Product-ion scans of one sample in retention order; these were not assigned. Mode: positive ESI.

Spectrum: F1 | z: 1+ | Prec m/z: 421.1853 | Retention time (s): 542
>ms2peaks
93.0701 ... 72
107.0858 ... 84
157.1014 ... 64
185.0964 ... 75
223.1115 ... 89
241.1231 ... 90
255.1402 ... 83
269.1541 ... 87
283.1319 ... 107
297.1498 ... 85
301.1446 ... 74
311.1667 ... 67
325.1452 ... 62
329.1401 ... 69
329.1768 ... 80
343.1545 ... 101
343.1917 ... 68
353.1751 ... 76
357.1335 ... 65
361.2034 ... 68
389.1582 ... 74
421.1830 ... 999

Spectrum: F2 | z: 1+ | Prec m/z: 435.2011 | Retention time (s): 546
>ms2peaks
93.0699 ... 538
145.1012 ... 591
159.1173 ... 526
173.0968 ... 559
195.1173 ... 534
211.1134 ... 507
223.1129 ... 620
243.1412 ... 510
255.1378 ... 999
265.1206 ... 763
269.1186 ... 685
283.1311 ... 562
297.1495 ... 870
315.1585 ... 485
325.1446 ... 781
329.1756 ... 811
339.1620 ... 520
343.1563 ... 728
361.1656 ... 732
375.1807 ... 777
385.1664 ... 610
403.1744 ... 671

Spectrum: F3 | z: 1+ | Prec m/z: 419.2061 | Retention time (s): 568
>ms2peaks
133.1014 ... 547
185.1331 ... 566
197.1338 ... 555
211.1130 ... 557
215.1075 ... 543
239.1073 ... 697
239.1435 ... 660
253.1223 ... 814
259.1336 ... 689
267.1386 ... 623
281.1526 ... 742
295.1338 ... 738
299.1661 ... 711
309.1497 ... 569
327.1236 ... 581
327.1602 ... 956
341.1758 ... 999
345.1715 ... 582
359.1870 ... 837
369.1693 ... 554
387.1793 ... 981
401.1939 ... 577

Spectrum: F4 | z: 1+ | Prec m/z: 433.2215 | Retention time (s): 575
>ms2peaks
109.1014 ... 98
145.1015 ... 116
171.1169 ... 111
211.1124 ... 104
225.1285 ... 147
253.1599 ... 101
281.1193 ... 122
295.1363 ... 103
295.1702 ... 163
309.1497 ... 102
309.1858 ... 100
313.1443 ... 136
323.1650 ... 169
332.1336 ... 149
337.2183 ... 102
341.1757 ... 176
355.1910 ... 109
373.1619 ... 100
383.1853 ... 158
401.1971 ... 190
415.2108 ... 135
433.2255 ... 999

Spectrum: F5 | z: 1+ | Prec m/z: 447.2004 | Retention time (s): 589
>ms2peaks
93.0706 ... 432
107.0858 ... 616
123.0807 ... 420
133.1020 ... 380
147.1168 ... 408
171.1165 ... 434
183.1163 ... 380
215.1074 ... 349
217.1234 ... 371
225.1293 ... 332
253.1241 ... 411
267.1015 ... 437
309.1860 ... 538
313.1794 ... 345
323.2022 ... 443
337.1806 ... 342
373.1996 ... 386
397.2034 ... 359
415.1735 ... 999
415.2212 ... 466
429.1884 ... 408
434.3480 ... 401

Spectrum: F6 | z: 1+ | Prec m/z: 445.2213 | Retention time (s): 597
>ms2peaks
81.0700 ... 504
105.0696 ... 510
107.0859 ... 701
109.0652 ... 825
109.1025 ... 470
119.0862 ... 975
147.0804 ... 527
147.1186 ... 523
169.1019 ... 501
195.2268 ... 561
197.1309 ... 475
201.1278 ... 543
226.8960 ... 477
229.1245 ... 527
281.1917 ... 468
325.1798 ... 594
339.1951 ... 835
357.2043 ... 608
413.1986 ... 999

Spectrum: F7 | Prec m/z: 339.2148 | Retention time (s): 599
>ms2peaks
95.0497 ... 25
107.0858 ... 27
109.0652 ... 25
109.1013 ... 51
119.0855 ... 27
121.1012 ... 44
131.0864 ... 26
133.1013 ... 28
145.1016 ... 24
149.0970 ... 36
159.1174 ... 35
179.1070 ... 32
187.1120 ... 33
215.1083 ... 27
219.1008 ... 28
229.1246 ... 25
247.1330 ... 40
251.1449 ... 28
261.1865 ... 26
279.1370 ... 27
307.1911 ... 27
339.2159 ... 999

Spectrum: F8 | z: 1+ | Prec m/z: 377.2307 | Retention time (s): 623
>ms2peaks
81.0702 ... 60
95.0857 ... 69
105.0698 ... 43
123.0805 ... 42
123.1165 ... 44
135.0809 ... 39
143.0861 ... 41
145.1008 ... 47
146.9818 ... 65
183.1179 ... 38
199.1126 ... 39
211.1125 ... 47
243.1381 ... 61
257.1537 ... 44
277.1174 ... 72
285.1852 ... 45
299.1655 ... 44
299.2020 ... 62
313.1812 ... 61
345.2063 ... 100
359.2579 ... 50
377.2346 ... 999

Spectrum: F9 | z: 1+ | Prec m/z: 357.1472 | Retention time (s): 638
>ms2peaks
81.0701 ... 104
93.0704 ... 64
95.0858 ... 113
107.0856 ... 41
109.1014 ... 61
111.0806 ... 43
121.1010 ... 65
135.1174 ... 62
175.0741 ... 41
201.1672 ... 43
210.2680 ... 44
223.1491 ... 44
225.1275 ... 44
237.1647 ... 45
245.1387 ... 62
289.2542 ... 47
293.0939 ... 46
297.1854 ... 115
307.2642 ... 114
316.1961 ... 50
325.1817 ... 103
357.1481 ... 999

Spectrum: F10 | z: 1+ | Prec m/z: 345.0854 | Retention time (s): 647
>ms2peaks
80.9483 ... 37
82.9452 ... 45
90.9768 ... 24
123.0419 ... 27
141.0875 ... 23
209.1333 ... 25
211.1496 ... 27
213.1646 ... 25
219.1190 ... 35
223.1116 ... 37
233.1330 ... 36
237.1269 ... 31
239.1424 ... 28
251.1438 ... 33
257.1568 ... 24
278.2210 ... 45
285.1849 ... 33
303.0385 ... 36
313.1833 ... 29
313.2162 ... 39
330.0623 ... 35
345.0855 ... 999

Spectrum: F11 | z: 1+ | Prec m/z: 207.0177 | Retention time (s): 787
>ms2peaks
84.9458 ... 13
98.9614 ... 12
102.9563 ... 16
115.9642 ... 999
116.9720 ... 74
133.9748 ... 444
138.9801 ... 17
142.9752 ... 13
148.0871 ... 17
155.9753 ... 12
156.9909 ... 113
165.1139 ... 20
165.9912 ... 83
184.0018 ... 155
190.0975 ... 13
207.0179 ... 21

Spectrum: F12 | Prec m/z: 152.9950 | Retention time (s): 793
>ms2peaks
79.9968 ... 85
88.0044 ... 197
88.0231 ... 77
88.9526 ... 158
89.0021 ... 999
97.0097 ... 101
98.0075 ... 557
98.0177 ... 111
100.0145 ... 376
101.0110 ... 120
102.0221 ... 44
109.0194 ... 58
111.0203 ... 69
111.9685 ... 691
112.0181 ... 355
115.9645 ... 54
117.9597 ... 304
118.9677 ... 46
129.9791 ... 333
130.0167 ... 69
135.9703 ... 186
140.9756 ... 108

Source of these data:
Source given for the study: environmental samples
Acquired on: Q Exactive
Preparation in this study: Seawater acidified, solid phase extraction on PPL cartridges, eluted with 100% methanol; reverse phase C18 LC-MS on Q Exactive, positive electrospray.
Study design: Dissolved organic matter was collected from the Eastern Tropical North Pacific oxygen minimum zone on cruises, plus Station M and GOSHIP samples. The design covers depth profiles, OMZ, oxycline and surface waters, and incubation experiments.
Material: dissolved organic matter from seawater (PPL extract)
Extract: solid phase extraction (PPL), methanol
Setting: Station M
Method: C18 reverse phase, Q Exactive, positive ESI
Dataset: Lab ETNP 2017 and 2018
Repository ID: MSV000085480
